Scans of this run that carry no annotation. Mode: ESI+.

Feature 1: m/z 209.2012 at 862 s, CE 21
strong (>30%): 209.201
weak (<5%): 149.023 167.034

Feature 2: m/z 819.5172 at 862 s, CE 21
strong (>30%): 156.175 193.097 691.641 300.144 474.189 86.930 243.120 310.211 444.728 185.055 275.800

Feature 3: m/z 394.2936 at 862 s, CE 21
strong (>30%): 209.117 149.024 151.029 78.011 74.100 265.320 62.922
medium (5-30%): 150.026 365.257 217.003 175.173

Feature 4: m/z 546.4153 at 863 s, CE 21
strong (>30%): 156.138 114.876 170.989 159.122 70.020

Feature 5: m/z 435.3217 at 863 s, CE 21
strong (>30%): 435.326
medium (5-30%): 84.911 168.935 430.506 91.041 176.962

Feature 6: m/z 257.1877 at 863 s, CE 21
strong (>30%): 257.187
weak (<5%): 195.012 196.004 156.850 204.769 112.106 117.084 60.983 52.993 85.035 74.034 84.900

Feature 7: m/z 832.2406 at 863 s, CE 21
strong (>30%): 832.240 355.070
medium (5-30%): 299.062 285.009 415.036 281.051 170.154 221.086 242.741 359.031 614.856 431.806 653.823 374.829 548.937 384.341

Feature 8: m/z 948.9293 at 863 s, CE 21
strong (>30%): 675.665 912.751 125.146 405.257 251.949

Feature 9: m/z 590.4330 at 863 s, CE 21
strong (>30%): 102.128
medium (5-30%): 590.426 499.146 459.209 426.425 288.689 68.926 73.012

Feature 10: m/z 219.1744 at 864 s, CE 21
strong (>30%): 219.174
weak (<5%): 113.032 177.091 169.193 110.030 130.173

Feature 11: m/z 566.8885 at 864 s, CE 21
strong (>30%): 158.964 282.279 283.282 299.307 430.915 311.314 328.339 310.311 300.309 327.337 403.765 64.977 542.341
medium (5-30%): 222.132 106.895 194.953

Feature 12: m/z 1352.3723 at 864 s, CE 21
strong (>30%): 1352.371 355.069
medium (5-30%): 221.084 299.061 281.051 356.070 429.088 359.028 223.064 1197.408 285.010 516.497 430.088 701.739 228.976

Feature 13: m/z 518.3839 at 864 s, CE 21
strong (>30%): 128.107 66.878 145.097 110.200
medium (5-30%): 113.324 109.668 114.769

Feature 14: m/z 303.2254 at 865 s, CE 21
strong (>30%): 102.128
medium (5-30%): 180.034 188.981 105.967 53.941 52.966 200.961

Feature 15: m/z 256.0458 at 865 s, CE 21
strong (>30%): 256.046 194.009
medium (5-30%): 125.107 88.076

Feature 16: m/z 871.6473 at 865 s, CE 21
strong (>30%): 209.201
medium (5-30%): 505.273 286.322 269.143 364.897 528.164 125.888 277.812 374.951 151.157 122.089

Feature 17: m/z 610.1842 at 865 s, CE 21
strong (>30%): 610.183 355.070
medium (5-30%): 537.531 74.096 229.827 212.063 73.047 247.037 170.928 452.935 266.788 119.834 139.821

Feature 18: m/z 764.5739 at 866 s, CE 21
strong (>30%): 102.128 764.574

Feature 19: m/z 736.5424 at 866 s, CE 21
strong (>30%): 736.542
medium (5-30%): 663.452 607.391 551.328
weak (<5%): 495.265 203.989 199.883 614.799 185.092 422.037 340.405 320.057

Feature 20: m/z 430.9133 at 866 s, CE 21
strong (>30%): 158.964
medium (5-30%): 430.915 64.978 60.081

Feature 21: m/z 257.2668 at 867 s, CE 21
strong (>30%): 257.267
weak (<5%): 195.012 196.006 125.108 156.202 115.962 70.889 82.894

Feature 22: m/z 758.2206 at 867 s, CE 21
strong (>30%): 758.221
medium (5-30%): 299.061 281.052 429.088 359.029 503.106 415.037 355.070 149.045 184.073 239.095 341.018 221.084
weak (<5%): 718.933 225.043 657.766 223.182 620.052

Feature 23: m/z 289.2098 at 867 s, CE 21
strong (>30%): 88.112
medium (5-30%): 183.870 205.213 120.060 263.255 249.237

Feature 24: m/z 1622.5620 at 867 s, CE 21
strong (>30%): 717.590 745.742 746.479 392.050 1012.258 1031.779 416.767 1329.423 169.434 205.829 654.003 174.522 457.607 345.787

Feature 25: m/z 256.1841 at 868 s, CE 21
strong (>30%): 256.184
weak (<5%): 194.009 125.107

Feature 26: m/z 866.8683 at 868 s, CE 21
strong (>30%): 102.128
medium (5-30%): 491.607 179.852 126.769 126.510 138.433 246.229 180.309

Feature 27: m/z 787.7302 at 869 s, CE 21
strong (>30%): 787.730
medium (5-30%): 419.386
weak (<5%): 184.074 158.964 125.107 213.895 521.425 442.874 538.946

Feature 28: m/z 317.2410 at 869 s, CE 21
strong (>30%): 102.128
medium (5-30%): 239.905 207.997 287.253 57.911

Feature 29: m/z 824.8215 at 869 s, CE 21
strong (>30%): 91.982 182.171 379.045 405.703

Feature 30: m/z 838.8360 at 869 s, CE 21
strong (>30%): 158.964 430.914 690.857 269.747 189.117 96.971 349.150 406.401 697.099 384.310

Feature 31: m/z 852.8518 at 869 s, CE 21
strong (>30%): 205.856 95.409 278.208 112.864 160.693 92.720 99.290 97.190

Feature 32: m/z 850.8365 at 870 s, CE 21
strong (>30%): 850.845 551.499 577.517 570.939

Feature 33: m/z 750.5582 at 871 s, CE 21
strong (>30%): 88.112 750.558

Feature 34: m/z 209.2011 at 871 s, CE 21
strong (>30%): 209.201
weak (<5%): 149.023 167.034

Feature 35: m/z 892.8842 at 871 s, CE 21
strong (>30%): 102.128
medium (5-30%): 216.106
weak (<5%): 500.060 345.374 223.220 473.024 105.116

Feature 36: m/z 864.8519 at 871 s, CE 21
strong (>30%): 184.169 133.086 864.855 664.574 92.128 614.826 718.023 199.158 171.147

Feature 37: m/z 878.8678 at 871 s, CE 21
strong (>30%): 755.644 673.862 299.856 577.517 405.881 618.045

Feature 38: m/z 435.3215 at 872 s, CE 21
strong (>30%): 435.327
medium (5-30%): 80.080 383.432 275.835 56.894 341.246 69.924 427.720 316.258 69.944 383.182

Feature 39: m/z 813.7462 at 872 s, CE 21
strong (>30%): 813.746
medium (5-30%): 445.402
weak (<5%): 184.073 441.141 612.785 216.949 628.527 486.820 120.879

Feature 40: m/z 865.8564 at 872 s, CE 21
strong (>30%): 102.128 817.313 614.103 172.969

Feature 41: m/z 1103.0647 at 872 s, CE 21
strong (>30%): 1103.066
medium (5-30%): 745.901 217.878 973.119 197.139

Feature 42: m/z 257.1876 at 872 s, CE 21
strong (>30%): 257.188
weak (<5%): 195.012 194.010 175.800 66.955

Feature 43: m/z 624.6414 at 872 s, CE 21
strong (>30%): 88.112 624.636
medium (5-30%): 565.565 537.538 239.096 295.103 158.964 221.085 296.102 80.948 108.867 506.599 498.284 554.086 240.227 288.274 286.740 352.921

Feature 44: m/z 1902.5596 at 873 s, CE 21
strong (>30%): 1484.297 1305.563 1591.997 1505.745 747.549 1631.611 851.231 247.666 1369.814 356.219 651.370 150.307 261.578

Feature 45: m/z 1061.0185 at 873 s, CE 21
strong (>30%): 1061.017
medium (5-30%): 437.093 716.562 461.659 534.773 268.040 453.409

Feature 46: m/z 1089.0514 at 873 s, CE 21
strong (>30%): 1089.045
medium (5-30%): 719.087 933.436 360.031

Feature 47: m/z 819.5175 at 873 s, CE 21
strong (>30%): 156.175 429.238 489.399 636.560 570.999 109.874

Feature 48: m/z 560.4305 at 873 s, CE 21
strong (>30%): 170.154 158.964 518.447 112.096 378.440 78.916 241.192 164.046 278.073

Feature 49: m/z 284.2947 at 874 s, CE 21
strong (>30%): 284.295
weak (<5%): 284.056

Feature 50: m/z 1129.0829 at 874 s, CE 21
strong (>30%): 1129.083
medium (5-30%): 396.985 143.969 610.622 672.386 415.996 169.171

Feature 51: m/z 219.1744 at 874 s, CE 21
strong (>30%): 219.174
weak (<5%): 81.112

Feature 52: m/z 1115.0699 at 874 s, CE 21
strong (>30%): 1115.069
medium (5-30%): 1034.843 489.326 497.077 288.001 120.087 364.922 526.484 138.170 488.515

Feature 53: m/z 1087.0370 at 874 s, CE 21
strong (>30%): 1087.037
medium (5-30%): 694.015 601.131 848.344

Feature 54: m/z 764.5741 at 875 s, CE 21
strong (>30%): 102.128 764.574

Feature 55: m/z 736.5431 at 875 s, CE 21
strong (>30%): 736.542
medium (5-30%): 607.389 663.455 551.328
weak (<5%): 495.262 289.805 486.010 589.188 235.261 153.002 156.097 614.773 97.017 120.144 394.054 119.993 113.898

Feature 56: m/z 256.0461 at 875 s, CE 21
strong (>30%): 256.046 194.009
medium (5-30%): 125.107 88.076

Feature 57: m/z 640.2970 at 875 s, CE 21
strong (>30%): 102.128
medium (5-30%): 103.131 283.729 184.969

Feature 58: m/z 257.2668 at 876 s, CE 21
strong (>30%): 257.267
weak (<5%): 195.013 196.005 63.035

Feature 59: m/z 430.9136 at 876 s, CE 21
strong (>30%): 158.964
medium (5-30%): 430.915 64.977 60.081

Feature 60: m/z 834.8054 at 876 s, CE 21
strong (>30%): 369.352 172.170
medium (5-30%): 355.071 356.070 357.066 747.490 547.363 576.234 274.820 347.812

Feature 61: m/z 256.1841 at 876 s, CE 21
strong (>30%): 256.184
medium (5-30%): 194.009
weak (<5%): 88.076 125.107

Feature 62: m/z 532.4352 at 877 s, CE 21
strong (>30%): 142.123
medium (5-30%): 123.941 58.904 514.957 466.289 88.123 529.837 496.394 119.993 121.036 66.905

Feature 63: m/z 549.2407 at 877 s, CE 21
strong (>30%): 413.266 212.862 281.703 199.033 480.391 83.015

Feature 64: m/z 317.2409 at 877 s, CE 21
strong (>30%): 102.128 203.085
medium (5-30%): 64.962 164.162

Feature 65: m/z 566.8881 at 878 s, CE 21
strong (>30%): 158.964 328.341 310.311 327.338 283.282 311.315 430.914 309.326 300.308 299.306 64.978
medium (5-30%): 241.080 221.022 434.065

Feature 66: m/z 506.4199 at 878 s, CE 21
strong (>30%): 208.022 178.172 356.306 489.314 102.127 364.098 115.858 67.081

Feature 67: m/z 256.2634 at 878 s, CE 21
strong (>30%): 256.263
weak (<5%): 194.009

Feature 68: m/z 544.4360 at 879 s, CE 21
strong (>30%): 227.083 224.019 158.965 59.996 534.137 187.906 163.165 105.885 188.009

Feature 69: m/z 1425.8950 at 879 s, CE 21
strong (>30%): 1425.896 355.069 221.085 661.315 1365.955 330.102 430.045 1131.504 319.285

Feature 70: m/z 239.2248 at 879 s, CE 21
strong (>30%): 102.128
medium (5-30%): 74.925 185.862

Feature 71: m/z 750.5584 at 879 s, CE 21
strong (>30%): 88.112 750.558

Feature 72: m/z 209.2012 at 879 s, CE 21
strong (>30%): 209.201
weak (<5%): 149.023 167.034

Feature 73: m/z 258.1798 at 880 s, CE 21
strong (>30%): 258.179
medium (5-30%): 196.005
weak (<5%): 196.016 91.024 127.899 212.265

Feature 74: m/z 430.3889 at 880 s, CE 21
strong (>30%): 158.964
medium (5-30%): 64.977 60.081 430.387

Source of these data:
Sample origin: Homo sapiens; human cytomegalovirus
Instrument: Thermo Orbitrap Exploris 240
Study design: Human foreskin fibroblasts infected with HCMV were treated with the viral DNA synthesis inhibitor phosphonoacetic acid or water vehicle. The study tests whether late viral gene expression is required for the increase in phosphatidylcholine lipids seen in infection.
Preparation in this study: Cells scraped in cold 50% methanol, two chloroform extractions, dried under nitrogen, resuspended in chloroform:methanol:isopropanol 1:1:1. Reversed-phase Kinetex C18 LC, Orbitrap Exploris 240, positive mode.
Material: cultured primary fibroblast cells
Dose: 100 ug/mL
Method: positive mode, reversed phase C18
Strain: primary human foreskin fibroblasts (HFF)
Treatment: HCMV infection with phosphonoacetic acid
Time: 72 hours post infection
Study: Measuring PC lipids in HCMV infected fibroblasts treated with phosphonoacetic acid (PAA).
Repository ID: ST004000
